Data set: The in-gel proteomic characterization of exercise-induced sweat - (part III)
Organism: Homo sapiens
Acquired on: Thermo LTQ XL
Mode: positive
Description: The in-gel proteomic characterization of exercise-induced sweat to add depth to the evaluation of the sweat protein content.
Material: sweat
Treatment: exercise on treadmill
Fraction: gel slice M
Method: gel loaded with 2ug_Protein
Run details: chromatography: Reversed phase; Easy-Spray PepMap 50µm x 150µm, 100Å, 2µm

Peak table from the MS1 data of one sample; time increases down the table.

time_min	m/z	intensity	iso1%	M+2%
30.93	716.330	5.3e3	-	-
31.07	778.389	4.6e4	-	-
31.07	563.448	1.5e4	-	-
31.21	462.574	2.5e4	-	-
31.35	684.688	2.0e4	120	-
31.35	523.031	1.0e4	-	-
31.49	545.014	8.6e3	-	-
31.64	458.223	4.5e4	-	-
31.64	675.685	4.1e4	37	-
31.64	609.808	3.6e4	-	-
31.64	596.315	3.1e4	-	-
31.64	677.291	1.9e4	75	-
31.64	417.032	7.3e3	-	-
31.75	514.272	3.6e4	-	-
31.75	666.569	3.3e4	-	-
31.75	681.325	3.3e4	-	-
31.75	541.260	3.2e4	-	-
31.75	666.820	3.2e4	-	-
31.75	1018.493	2.3e4	-	-
31.75	482.259	1.6e4	-	-
31.75	577.124	1.5e4	-	-
31.75	504.107	1.0e4	-	-
31.75	928.482	1.0e4	-	-
31.84	842.370	4.7e4	-	-
31.84	671.686	3.3e4	-	-
31.84	1011.499	3.1e4	-	-
31.84	647.910	2.1e4	-	-
31.84	670.322	1.5e4	-	-
31.84	667.320	1.2e4	-	-
31.84	647.709	1.0e4	-	-
31.96	1005.527	4.5e4	-	-
31.96	798.910	4.3e4	-	-
31.96	787.819	1.3e4	-	-
31.96	904.898	1.1e4	144	-
32.08	612.297	3.7e4	-	-
32.08	535.787	3.3e4	37	-
32.08	694.865	2.9e4	-	-
32.08	561.810	2.9e4	-	-
32.08	597.286	2.8e4	-	-
32.08	853.476	2.5e4	-	-
32.08	1107.582	2.3e4	144	-
32.08	1242.653	1.9e4	-	-
32.08	371.192	1.5e4	-	-
32.08	1116.068	1.4e4	-	-
32.08	670.858	1.3e4	-	-
32.21	1057.995	4.6e4	69	-
32.21	750.403	2.4e4	146	-
32.21	685.022	1.0e4	-	-
32.34	674.077	1.9e4	-	-
32.34	369.121	5.4e3	-	-
32.47	716.680	3.2e4	-	-
32.47	848.661	2.2e4	-	-
32.47	778.390	1.4e4	-	-
32.47	582.285	6.6e3	-	-
32.47	432.884	6.2e3	-	-
32.47	489.054	5.7e3	-	-
32.60	942.907	2.9e4	-	-
32.60	780.408	1.3e4	-	-
32.74	828.396	3.3e4	-	-
32.74	373.080	5.9e3	-	-
32.88	600.321	4.0e4	-	-
33.01	689.378	4.2e4	-	-
33.01	915.549	3.7e4	-	-
33.01	1018.496	3.3e4	-	-
33.01	709.338	3.2e4	-	-
33.01	567.311	3.1e4	-	-
33.01	780.740	2.2e4	122	-
33.01	714.315	2.0e4	-	-
33.01	586.819	1.9e4	-	-
33.01	357.176	1.8e4	-	-
33.01	1020.496	1.3e4	-	-
33.01	713.812	1.1e4	-	-
33.01	615.330	9.2e3	-	-
33.01	519.137	5.9e3	-	-
33.13	971.611	4.3e4	-	-
33.27	446.118	6.8e3	-	-
33.40	581.943	2.8e4	-	-
33.40	705.863	2.8e4	-	-
33.52	851.148	4.6e4	67	-
33.52	756.711	2.7e4	84	-
33.52	1144.610	1.6e4	-	-
33.64	934.496	4.4e4	-	-
33.64	667.320	1.6e4	-	-
33.77	660.006	4.6e4	-	-
33.77	808.422	4.3e4	-	-
33.77	709.349	2.3e4	-	-
33.77	1041.055	1.8e4	-	-
33.87	923.482	2.4e4	-	-
33.87	754.334	1.9e4	-	-
33.99	853.405	8.8e3	-	-
34.26	740.740	3.9e4	148	-
34.26	798.469	8.6e3	-	-
34.39	913.897	4.5e4	135	-
34.39	648.819	4.1e4	-	-
34.39	782.374	3.7e4	-	-
34.39	654.344	3.2e4	-	-
34.39	1141.607	2.8e4	-	-
34.39	371.228	2.6e4	-	-
34.39	641.824	2.3e4	-	-
34.39	713.838	2.2e4	-	-
34.39	523.031	1.8e4	-	-
34.39	545.013	1.7e4	-	-
34.39	654.687	1.0e4	-	-
34.39	698.846	7.5e3	-	-
34.39	446.119	6.7e3	-	-
34.53	821.438	4.7e4	-	-
34.53	984.500	2.7e4	-	-
34.53	639.801	2.4e4	-	-
34.53	916.781	1.6e4	-	-
34.53	919.962	1.1e4	-	-
34.53	587.723	1.1e4	-	-
34.53	587.923	8.8e3	-	-
34.53	519.137	8.4e3	-	-
34.53	367.233	6.9e3	-	-
34.66	669.329	3.4e4	-	-
34.66	746.389	2.7e4	-	-
34.66	560.545	2.5e4	-	-
34.66	1035.063	1.4e4	-	-
34.66	586.303	9.5e3	-	-
34.66	432.884	6.9e3	-	-
34.79	573.566	4.1e4	-	-
34.79	575.503	1.2e4	-	-
34.79	506.803	7.4e3	-	-
34.79	1014.607	6.8e3	-	-
34.92	573.817	4.1e4	-	-
34.92	806.462	1.5e4	-	-
34.92	822.173	8.8e3	-	-
34.92	802.464	7.9e3	-	-
35.06	902.447	3.1e4	-	-
35.06	360.026	1.4e4	-	-
35.06	555.293	6.7e3	-	-
35.19	955.135	1.5e4	-	-
35.33	1092.510	4.3e4	97	-
35.33	848.403	1.3e4	-	-
35.60	657.352	4.6e4	-	-
35.60	814.425	1.9e4	-	-
35.74	758.413	4.6e4	145	-
35.74	607.533	4.2e4	-	-
35.74	902.781	3.3e4	-	-
35.74	734.650	2.0e4	-	-
35.74	741.904	1.9e4	-	-
35.74	674.860	1.5e4	-	-
35.74	700.338	1.2e4	-	-
35.83	754.899	1.0e4	-	-
35.83	369.121	6.5e3	-	-
35.96	907.453	4.6e4	-	-
35.96	1045.515	1.9e4	-	-
35.96	705.806	8.5e3	-	-
36.09	641.339	3.0e4	-	-
36.09	1168.591	2.7e4	-	-
36.09	998.486	2.5e4	-	-
36.09	1177.584	2.5e4	-	-
36.09	449.223	2.4e4	-	-
36.09	1178.253	1.7e4	-	-
36.09	416.035	9.5e3	-	-
36.23	693.372	1.3e4	-	-
36.37	677.157	4.7e4	-	-
36.37	677.357	4.3e4	-	-
36.37	823.443	4.2e4	-	-
36.37	680.161	4.0e4	-	-
36.37	658.755	3.9e4	-	-
36.37	656.754	3.6e4	-	-
36.37	677.557	3.5e4	-	-
36.37	652.947	3.4e4	-	-
36.37	659.556	3.1e4	-	-
36.37	1144.606	2.7e4	54	-
36.37	680.561	2.3e4	-	-
36.37	734.403	2.0e4	-	-
36.37	1128.520	2.0e4	-	-
36.37	655.751	1.7e4	-	-
36.37	802.466	1.2e4	-	-
36.37	632.951	9.6e3	-	-
36.51	632.552	2.9e4	-	-
36.51	1126.196	2.2e4	-	-
36.51	632.752	1.5e4	-	-
36.51	959.474	1.5e4	-	-
36.51	554.298	1.1e4	-	-
36.51	959.809	1.1e4	-	-
36.65	632.351	2.9e4	-	-
36.65	692.369	1.9e4	-	-
36.65	928.825	1.8e4	-	-
36.65	692.116	1.8e4	-	-
36.65	929.158	1.5e4	-	-
36.79	654.557	4.7e4	-	-
36.79	712.870	2.0e4	-	-
36.93	735.325	2.7e4	93	-
36.93	968.257	2.0e4	-	-
36.93	1126.854	1.1e4	-	-
37.07	781.432	1.0e4	-	-
37.21	1217.588	3.4e4	57	-
37.21	1003.017	2.8e4	-	-
37.21	635.756	1.6e4	-	-
37.21	446.118	9.4e3	-	-
37.34	635.355	2.0e4	-	-
37.34	635.555	1.2e4	-	-
37.48	907.451	3.0e4	-	-
37.48	410.018	1.4e4	-	-
37.48	430.887	8.6e3	-	-
37.48	505.103	6.4e3	-	-
37.60	951.814	3.0e4	-	-
